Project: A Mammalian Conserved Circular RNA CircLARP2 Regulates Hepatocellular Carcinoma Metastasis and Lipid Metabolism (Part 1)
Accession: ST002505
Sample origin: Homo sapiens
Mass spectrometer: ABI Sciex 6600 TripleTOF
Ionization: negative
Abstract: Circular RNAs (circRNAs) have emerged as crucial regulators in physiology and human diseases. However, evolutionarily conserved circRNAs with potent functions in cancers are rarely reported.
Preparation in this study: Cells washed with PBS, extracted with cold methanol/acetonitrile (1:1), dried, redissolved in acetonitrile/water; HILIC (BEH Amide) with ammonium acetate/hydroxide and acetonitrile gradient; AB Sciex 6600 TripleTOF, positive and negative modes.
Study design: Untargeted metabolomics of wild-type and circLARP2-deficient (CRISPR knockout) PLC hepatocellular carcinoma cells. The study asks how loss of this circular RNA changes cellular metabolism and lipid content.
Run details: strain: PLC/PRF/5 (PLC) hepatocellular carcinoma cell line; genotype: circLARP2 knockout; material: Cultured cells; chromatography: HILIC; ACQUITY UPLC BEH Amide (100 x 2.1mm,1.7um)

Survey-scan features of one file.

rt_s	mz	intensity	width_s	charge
70	140.987	1.3e3	16	-
70	790.549	1.2e3	8	-
70	352.033	1.1e3	6	-
70	745.558	9.4e2	11	2
71	177.089	2.3e3	7	1
71	365.114	2.1e3	3	-
71	163.894	1.4e3	18	-
71	491.081	1.1e3	11	-
71	177.092	2.2e3	17	1
71	117.928	2.2e3	46	-
71	114.686	1.0e3	6	-
72	505.093	6.3e3	16	-
72	294.177	2.3e3	8	-
72	250.146	2.0e3	22	-
72	125.034	1.7e3	7	-
72	818.590	1.4e3	8	-
72	485.140	1.2e3	11	-
72	141.016	1.0e3	9	-
72	888.624	9.6e2	7	-
73	287.140	2.0e3	6	1
73	188.111	2.0e3	21	-
73	185.155	1.8e3	5	-
73	125.038	1.5e3	7	-
73	732.083	9.9e2	14	-
74	128.659	3.7e3	17	-
74	506.094	2.9e3	20	-
74	357.101	1.9e3	7	-
74	171.060	9.2e2	11	-
74	351.949	2.2e3	8	-
76	183.005	1.6e3	21	-
76	158.129	1.3e3	11	-
76	886.572	1.0e3	8	-
76	85.066	3.1e3	36	-
76	183.065	2.0e3	19	-
76	268.091	1.8e3	15	-
76	432.989	1.3e3	18	-
76	242.176	1.2e3	6	-
76	790.561	9.3e2	7	-
77	159.068	2.2e3	5	-
77	297.072	2.1e3	10	-
77	114.935	1.9e3	21	-
77	377.036	1.3e3	6	-
77	888.630	1.3e3	13	-
77	211.057	2.8e3	24	-
77	134.895	1.9e3	16	-
77	371.053	1.8e3	5	-
77	412.004	1.4e3	6	-
77	351.033	1.3e3	8	-
77	241.072	1.2e3	3	-
77	166.013	9.9e2	6	-
77	860.609	9.3e2	6	-
78	745.060	1.7e3	18	-
78	485.133	1.3e3	14	-
78	157.085	1.3e3	5	-
78	883.526	1.1e3	18	-
79	183.139	2.3e3	31	-
79	433.144	2.1e3	5	-
79	358.241	1.6e3	12	-
79	171.057	1.6e3	4	-
79	294.177	1.5e3	5	-
79	722.504	9.3e2	5	-
79	282.105	3.1e3	9	-
79	138.019	2.7e3	82	-
79	187.015	2.5e3	11	-
79	196.012	1.2e3	6	-
79	119.976	1.0e3	14	-
79	100.926	9.2e2	41	-
80	505.092	6.8e3	13	-
80	171.102	5.3e3	24	-
80	87.045	2.1e3	7	-
80	744.562	1.6e3	4	-
80	183.102	1.2e3	7	-
80	189.011	1.2e3	10	-
80	460.002	9.3e2	3	-
80	145.045	9.2e2	4	-
80	391.003	3.2e3	18	-
80	187.039	2.1e3	8	-
80	137.028	1.1e3	4	-
81	527.074	2.3e3	20	1
81	357.100	2.0e3	8	-
81	289.100	1.2e3	6	-
81	124.051	1.1e3	9	-
81	158.127	9.3e2	3	-
83	250.150	1.3e3	5	-
83	819.601	9.7e2	6	-
83	233.153	2.7e3	7	-
83	351.943	2.6e3	3	-
83	143.110	2.0e3	6	-
83	219.174	1.5e3	12	-
83	440.026	1.3e3	16	-
83	277.145	1.2e3	5	-
83	223.027	1.1e3	24	-
83	249.046	1.1e3	9	-
83	149.059	1.0e3	15	-
83	172.998	9.6e2	3	-
84	99.925	4.6e3	75	-
84	263.065	3.5e3	9	1
84	265.146	2.1e3	40	1
84	149.027	1.8e3	10	-
84	213.052	1.4e3	17	-
84	517.165	1.1e3	19	1
85	391.008	3.1e3	7	-
85	432.982	1.1e3	7	-
85	164.034	1.1e3	9	-
85	188.113	1.1e3	4	-
85	87.009	9.9e2	16	-
87	248.974	2.9e3	11	-
87	751.067	1.5e3	24	-
87	742.539	1.4e3	18	-
87	460.006	1.2e3	9	-
87	353.924	1.4e3	7	-
87	147.031	1.0e3	12	-
88	356.052	5.2e3	7	-
88	146.965	2.3e3	24	-
88	221.082	1.1e3	11	-
88	215.162	1.0e3	4	-
88	167.054	1.0e3	15	-
88	76.972	9.2e2	6	-
89	152.034	1.3e3	3	-
89	392.007	1.1e3	25	-
90	159.065	2.8e3	16	-
90	453.998	2.0e3	17	-
90	146.025	1.8e3	47	-
90	128.049	1.8e3	17	-
90	745.062	1.8e3	15	-
90	790.549	1.5e3	10	-
90	158.125	1.1e3	16	-
90	145.050	9.9e2	30	-
90	794.551	9.8e2	9	-
90	197.047	9.8e2	4	-
90	223.030	9.4e2	7	-
91	731.085	1.6e3	14	-
91	418.072	1.1e3	10	-
91	233.154	2.3e3	5	-
91	163.022	1.2e3	7	-
92	196.010	2.3e3	12	-
92	351.942	2.2e3	16	-
92	770.572	1.8e3	12	-
92	147.030	1.5e3	4	-
92	137.025	1.3e3	11	-
92	75.008	1.2e3	7	-
92	136.041	1.1e3	26	-
92	370.275	1.0e3	7	-
93	351.948	2.4e3	13	-
93	241.072	1.7e3	5	-
93	282.098	1.4e3	6	-
93	268.089	1.4e3	14	-
93	385.252	1.2e3	15	-
93	215.166	1.1e3	9	-
93	506.091	1.1e3	6	-
93	411.007	4.8e3	36	1
94	253.073	4.1e3	5	-
94	172.992	3.5e3	31	-
94	293.178	2.6e3	5	-
94	197.043	1.8e3	19	-
94	163.026	1.4e3	7	-
94	128.052	1.3e3	4	-
94	137.027	1.2e3	4	-
94	874.617	1.0e3	4	1
95	391.003	4.2e3	15	-
95	491.080	2.6e3	18	-
95	79.959	2.3e3	6	-
95	283.263	2.1e3	13	-
95	766.525	1.3e3	13	-
95	844.593	1.3e3	4	-
95	213.052	1.2e3	18	-
95	94.981	1.1e3	8	-
95	666.059	1.1e3	56	1
95	118.030	1.1e3	4	-
95	517.161	1.0e3	23	1
95	135.971	3.1e3	52	-
95	413.003	2.6e3	16	-
95	219.175	1.7e3	17	-
95	791.554	1.3e3	12	1
95	99.009	1.3e3	22	-
95	213.185	1.1e3	8	-
95	223.027	9.9e2	7	-
95	298.077	9.5e2	5	-
96	253.067	3.5e3	16	-
96	71.050	2.2e3	33	-
96	233.157	1.6e3	6	-
97	166.051	8.1e3	42	-
97	170.999	1.9e3	7	-
97	250.143	1.6e3	75	-
97	152.035	1.4e3	52	-
97	241.076	1.3e3	5	-
97	277.018	1.3e3	7	-
97	250.059	1.1e3	5	-
97	794.539	1.0e3	8	-
97	332.058	6.8e3	7	-
97	357.110	2.6e3	5	-
97	185.154	2.5e3	51	1
97	297.081	2.4e3	3	-
97	114.935	1.9e3	49	-
97	183.064	1.8e3	17	-
98	171.139	5.7e3	70	-
98	180.035	4.0e3	10	-
98	356.101	3.9e3	11	-
98	341.086	1.7e3	9	-
98	293.174	1.6e3	14	-
98	94.979	1.3e3	5	-
98	268.093	1.2e3	5	-
98	293.138	1.1e3	18	-
98	765.529	1.0e3	3	-
98	162.020	9.7e2	46	-
99	135.045	4.3e3	40	-
99	255.232	2.9e3	33	-
99	169.070	2.4e3	12	-
99	183.008	1.4e3	8	-
99	211.035	1.1e3	9	-
99	370.277	1.0e3	19	-
99	334.053	3.3e3	4	-
99	157.087	2.0e3	24	-
100	134.894	2.9e3	23	1
100	329.232	1.0e3	7	-
101	122.975	2.9e3	37	-
101	248.973	2.5e3	10	-
101	357.117	2.2e3	5	-
101	183.138	2.2e3	24	-
101	147.033	1.6e3	4	-
101	87.045	1.3e3	13	-
101	187.017	1.2e3	4	-
101	403.048	9.4e2	15	-
101	408.259	9.3e2	16	-
101	281.102	2.2e3	9	-
101	151.058	1.8e3	7	-
102	114.934	1.7e3	7	-
102	89.024	1.6e3	44	-
102	241.072	1.4e3	7	-
102	187.045	1.4e3	5	-
102	342.247	1.2e3	13	-
103	722.508	1.5e3	20	-
103	220.146	1.3e3	32	-
103	94.981	1.3e3	20	-
103	200.017	9.4e2	12	-
104	407.254	3.9e3	17	-
104	293.142	1.4e3	8	-
104	774.544	1.3e3	7	-
104	328.231	1.1e3	14	-
104	131.062	1.1e3	11	-
104	874.611	9.2e2	19	-
104	356.046	2.4e3	9	-
104	772.530	1.2e3	17	-
104	171.102	1.1e3	21	-
104	503.144	9.2e2	25	1
104	227.203	9.2e2	15	-
105	255.112	9.6e2	6	-
106	700.527	9.8e2	16	-
106	196.012	9.8e2	14	-
107	155.062	1.3e3	74	-
107	293.137	1.3e3	9	-
108	211.060	1.3e3	11	-
110	138.055	3.6e3	40	-
110	886.554	1.5e3	57	-
110	75.009	1.0e3	44	-
110	332.057	9.6e2	9	-
111	146.965	2.0e3	39	-
111	149.025	1.9e3	45	-
111	199.170	1.7e3	26	-
111	196.008	9.9e2	20	-
111	117.929	9.6e2	24	-
111	802.588	9.6e2	10	-
111	122.060	2.9e3	28	-
112	169.068	2.3e3	20	-
112	329.236	1.1e3	9	-
112	765.524	1.0e3	14	-
113	746.513	4.7e3	17	1
113	180.032	4.0e3	35	-
113	169.096	1.5e3	15	-
113	774.547	1.5e3	18	-
113	187.041	1.4e3	23	-
113	250.057	1.4e3	6	-
113	183.004	1.4e3	41	-
113	723.515	1.1e3	22	-
113	884.533	1.0e3	17	-
113	148.040	5.4e3	55	-
113	248.971	2.7e3	34	-
114	750.545	1.0e3	5	-
115	132.048	4.9e3	16	1
115	63.962	1.5e3	18	-
115	219.175	1.3e3	55	-
115	329.232	1.1e3	13	-
115	283.260	1.1e3	12	-
115	749.528	1.1e3	15	-
116	791.557	3.1e3	13	-
116	885.548	2.7e3	51	-
116	788.524	1.4e3	19	-
116	447.123	1.3e3	4	-
117	766.538	2.7e3	6	1
117	128.050	2.1e3	60	-
117	788.537	1.5e3	22	-
117	187.134	1.3e3	27	-
117	265.147	1.2e3	18	-
117	887.562	9.7e2	41	-
118	130.066	3.4e3	40	-
118	179.034	2.4e3	18	-
118	764.522	2.4e3	17	1
118	792.556	2.1e3	13	-
118	233.154	2.2e3	47	-
118	107.050	1.0e3	22	-
119	427.297	1.9e3	7	-
120	772.576	1.2e3	8	-
121	159.064	3.2e3	67	-
121	746.528	2.9e3	3	-
121	255.232	2.1e3	29	-
121	700.529	1.8e3	16	-
121	768.553	1.6e3	15	1
121	399.267	1.5e3	14	1
122	884.537	1.2e3	39	-
122	702.531	1.1e3	14	-
122	758.569	1.1e3	11	1
122	411.270	1.0e3	15	-
122	699.497	9.8e2	22	-
122	796.552	9.6e2	10	1
123	385.251	3.8e3	8	-
123	730.543	2.1e3	15	1
123	880.608	1.6e3	10	1
123	143.070	1.1e3	30	-
124	265.047	1.5e3	9	-
124	852.576	1.2e3	11	1
124	509.133	1.1e3	17	1
125	791.562	5.0e3	18	-
125	137.083	1.4e3	13	-
125	244.138	9.9e2	16	-
126	385.253	4.3e3	7	1
126	173.118	3.5e3	22	1
126	77.040	2.7e3	11	-
126	689.498	9.3e2	14	-
127	883.536	2.0e3	47	-
127	203.032	1.8e3	16	1
127	477.113	1.7e3	9	-
127	249.063	1.6e3	11	-
127	135.970	1.7e3	9	-
127	477.108	1.6e3	16	-
128	94.981	2.4e3	37	-
128	764.534	2.1e3	8	-
128	183.138	1.6e3	18	-
129	387.099	1.5e3	25	-
129	234.062	1.1e3	12	-
130	450.094	6.8e3	18	1
130	87.009	4.4e3	24	-
130	169.097	2.4e3	22	1
130	228.158	1.3e3	8	-
130	393.043	1.1e3	8	-
130	149.061	1.0e3	14	-
130	301.156	2.3e3	20	-
130	409.270	2.1e3	10	1
130	423.074	2.1e3	26	-
130	447.119	1.9e3	18	1
130	228.162	1.2e3	11	-
130	475.113	1.1e3	10	1
130	753.222	1.0e3	11	1
131	250.054	3.0e3	27	1
131	721.197	2.9e3	10	1
131	419.070	2.2e3	12	-
131	355.071	2.2e3	12	1
131	255.113	2.1e3	16	-
131	171.059	2.0e3	41	1
131	443.086	1.7e3	10	1
131	149.024	1.2e3	19	-
131	187.042	1.1e3	38	-
132	415.094	5.5e3	9	1
132	334.092	1.9e3	10	-
133	391.048	3.6e3	11	1
133	689.175	2.9e3	4	1
133	74.007	2.8e3	11	-
133	76.970	2.5e3	50	-
133	687.542	2.4e3	41	-
133	427.299	1.2e3	13	-
135	250.146	1.0e3	6	-
135	113.024	9.7e2	21	-
136	800.555	1.6e3	5	1
136	874.592	1.1e3	5	1
137	876.607	1.5e3	5	1
137	874.603	9.7e2	9	1
137	141.017	3.6e3	58	1
137	848.577	3.3e3	8	1
138	850.594	3.0e3	6	-
138	824.580	2.3e3	6	1
138	506.322	2.1e3	10	1
138	890.586	2.0e3	5	1
138	135.971	1.6e3	39	-
138	851.587	1.5e3	6	-
138	892.600	1.3e3	4	1
139	778.559	1.9e3	12	-
139	868.603	1.6e3	7	-
140	773.533	5.8e3	5	-
140	864.578	4.9e3	4	1
140	752.557	2.3e3	4	-
140	754.567	1.9e3	4	-
140	800.575	1.4e3	6	-
140	857.520	1.1e3	34	-
140	870.615	1.1e3	6	-
140	840.574	4.4e3	6	1
140	580.361	1.7e3	25	1
140	199.169	1.6e3	31	-
140	831.492	1.6e3	5	1
140	838.554	1.3e3	9	1
140	509.284	1.2e3	15	-
140	859.531	1.1e3	30	-
